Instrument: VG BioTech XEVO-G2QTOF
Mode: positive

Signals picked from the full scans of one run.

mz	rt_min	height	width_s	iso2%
166.087	2.33	1.2e5	3	-
149.061	2.33	5.1e3	3	-
103.055	2.34	2.9e3	2	-
241.055	2.38	1.3e3	2	-
240.051	2.38	1.0e4	3	-
200.093	2.39	8.6e2	2	-
231.052	2.45	9.4e2	2	-
127.040	2.45	9.4e2	2	-
319.140	2.46	8.8e2	1	-
220.119	2.49	1.9e3	2	-
319.136	2.50	9.4e2	3	-
229.156	2.53	2.1e3	2	-
158.082	2.55	1.1e3	3	-
238.094	2.64	1.3e3	1	-
188.112	2.64	9.7e2	2	-
238.096	2.66	1.1e3	1	-
229.155	2.70	1.8e3	2	-
111.021	2.76	1.4e3	4	-
205.098	2.81	4.4e4	3	-
146.061	2.81	7.9e3	3	-
144.082	2.81	1.2e3	2	-
237.089	2.81	1.1e3	3	-
188.071	2.82	1.7e5	2	-
130.067	2.82	9.3e2	3	-
159.093	2.82	4.2e3	2	-
132.082	2.82	1.8e3	2	-
147.064	2.82	1.0e3	1	-
155.035	2.89	8.6e2	2	-
180.052	2.93	1.0e3	2	-
263.140	3.00	2.0e3	2	-
249.088	3.07	1.0e3	2	-
252.110	3.08	5.3e3	2	-
414.161	3.09	2.2e3	1	16
202.127	3.09	4.0e3	2	-
141.960	3.10	8.8e2	5	-
414.165	3.10	1.3e3	1	-
207.060	3.15	1.9e4	3	-
130.066	3.15	7.3e3	3	-
331.130	3.15	1.7e3	3	-
209.058	3.16	1.3e3	2	-
369.112	3.16	3.5e3	3	7
422.024	3.16	1.6e3	3	-
502.988	3.16	8.8e2	3	-
147.045	3.19	1.3e3	2	-
165.056	3.19	9.6e2	2	-
141.960	3.24	9.9e2	3	-
742.230	3.25	1.9e3	2	-
741.226	3.26	5.2e3	2	-
433.114	3.26	2.9e3	2	-
595.169	3.26	3.1e3	2	7
175.041	3.36	8.5e2	2	-
207.067	3.36	1.3e4	3	-
224.069	3.36	1.5e3	3	-
225.077	3.37	3.8e3	2	-
440.042	3.37	1.3e3	3	-
141.960	3.39	1.1e3	17	13
308.114	3.40	2.9e3	3	-
262.109	3.40	8.4e2	1	-
182.986	3.41	8.4e2	7	-
469.158	3.41	1.1e3	2	-
147.045	3.42	8.6e2	1	-
207.140	3.42	1.0e3	2	-
208.142	3.54	1.0e3	2	-
432.260	3.54	1.4e3	2	-
189.128	3.54	8.4e2	2	-
207.139	3.54	6.1e3	2	-
399.124	3.57	1.5e3	3	-
177.079	3.58	1.1e3	3	-
237.070	3.58	4.6e3	2	-
160.076	3.58	4.5e3	3	-
235.181	3.60	4.5e4	3	2
233.085	3.63	1.4e3	2	-
191.143	3.64	1.1e3	3	-
209.154	3.64	1.6e3	3	-
596.175	3.67	8.7e2	1	-
303.135	3.68	3.6e3	3	-
595.166	3.68	3.3e3	3	-
325.056	3.68	1.1e3	4	-
433.113	3.68	1.4e3	2	-
443.298	3.68	9.3e2	2	-
596.169	3.69	1.0e3	2	-
172.098	3.70	3.7e3	3	-
231.051	3.76	1.4e3	2	-
127.040	3.77	1.2e3	3	-
89.507	3.82	9.3e2	1	-
128.952	3.86	1.1e3	11	-
112.019	3.89	9.2e2	1	-
433.113	3.97	1.0e4	3	5
579.172	3.97	7.4e3	3	9
182.082	3.98	1.1e3	2	-
182.987	4.04	9.6e2	4	-
219.103	4.05	1.3e3	1	-
207.139	4.07	1.1e3	2	-
219.103	4.07	8.6e2	1	-
147.045	4.10	1.4e3	3	-
182.191	4.15	8.8e2	2	-
355.117	4.16	1.1e3	3	-
130.967	4.19	1.6e3	53	-
186.957	4.20	1.7e3	7	-
325.107	4.22	1.2e3	1	-
574.275	4.24	3.1e3	3	-
355.120	4.24	8.6e2	0	-
229.976	4.25	1.3e3	5	-
573.271	4.25	8.0e3	3	-
392.042	4.25	1.2e3	2	-
735.087	4.25	1.4e3	2	-
379.043	4.25	1.1e3	3	-
350.010	4.26	8.4e2	5	-
340.079	4.26	9.7e3	4	7
175.040	4.26	7.2e3	3	-
363.069	4.26	2.2e3	3	-
207.066	4.26	9.8e4	3	2
323.078	4.26	1.6e3	2	-
225.077	4.26	5.2e3	3	-
176.045	4.26	1.2e3	3	-
392.046	4.26	9.3e2	3	-
386.145	4.26	9.0e2	2	-
147.045	4.27	1.2e3	3	-
383.113	4.27	1.0e3	4	-
517.134	4.27	1.6e3	3	-
1075.161	4.27	1.2e3	2	-
648.129	4.27	3.4e3	4	-
331.118	4.27	1.1e3	3	-
647.126	4.28	9.0e3	6	-
513.105	4.28	1.2e3	2	-
325.056	4.29	2.1e3	7	-
679.151	4.29	8.5e2	3	-
365.171	4.30	4.3e3	3	5
212.093	4.30	1.7e3	2	-
513.104	4.31	9.8e2	1	-
341.091	4.32	1.1e3	1	-
386.148	4.32	9.4e2	2	-
517.136	4.33	1.1e3	3	-
379.045	4.33	1.1e3	2	-
358.114	4.33	2.1e3	3	-
209.072	4.33	9.2e2	2	-
395.008	4.33	8.6e2	2	-
341.085	4.34	1.5e3	2	-
435.026	4.34	1.3e3	3	-
339.072	4.34	1.3e3	5	-
793.292	4.38	8.9e2	3	-
112.019	4.43	9.9e2	11	-
182.986	4.45	8.6e2	16	-
182.082	4.46	7.2e3	2	-
164.071	4.46	2.8e3	2	-
335.160	4.46	1.6e3	1	-
207.138	4.46	9.1e2	2	-
335.163	4.47	1.2e3	1	-
635.272	4.49	1.2e3	2	-
512.204	4.49	9.6e2	2	-
647.126	4.52	9.1e2	3	-
207.069	4.65	8.7e2	1	-
164.071	4.79	1.9e3	2	-
182.082	4.79	4.1e3	2	-
335.161	4.79	1.7e3	2	-
603.282	4.85	2.2e3	2	-
182.986	4.85	9.8e2	13	-
617.259	4.91	9.0e2	3	-
650.292	4.91	2.7e3	2	-
665.289	4.91	8.3e2	1	-
526.220	4.91	4.4e3	3	-
254.610	4.91	1.4e3	2	-
649.289	4.91	7.3e3	2	-
482.230	4.91	2.2e3	2	-
527.223	4.92	1.9e3	2	-
241.619	4.92	2.9e3	3	-
124.077	4.92	9.9e2	2	-
793.330	4.93	1.0e3	2	20
209.155	4.95	1.3e3	3	-
457.207	4.96	8.4e2	2	-
191.144	5.03	1.8e3	3	-
673.200	5.11	9.1e2	2	-
602.272	5.11	9.8e2	2	-
619.277	5.11	3.1e4	3	10
575.287	5.11	3.4e3	2	-
315.106	5.11	1.1e3	2	-
512.202	5.11	8.8e2	2	-
574.270	5.11	1.1e3	2	-
452.219	5.11	8.6e2	2	-
601.267	5.11	2.5e3	2	-
635.272	5.11	1.6e3	3	-
287.141	5.11	9.4e2	2	-
573.271	5.12	3.3e3	3	-
328.097	5.12	1.0e3	1	-
576.290	5.12	1.2e3	2	-
314.603	5.12	1.4e3	3	-
342.264	5.16	9.4e2	2	-
128.952	5.17	9.5e2	12	-
355.119	5.17	8.5e2	3	-
325.107	5.18	1.5e3	3	-
169.978	5.22	9.7e2	6	-
158.962	5.23	5.2e3	199	-
112.019	5.26	1.3e3	9	-
617.262	5.27	8.3e2	2	-
191.144	5.35	9.0e2	3	-
182.986	5.40	9.5e2	31	-
89.508	5.44	8.5e2	1	-
179.108	5.46	9.4e2	3	-
161.097	5.47	1.3e3	2	-
191.144	5.48	2.1e3	3	-
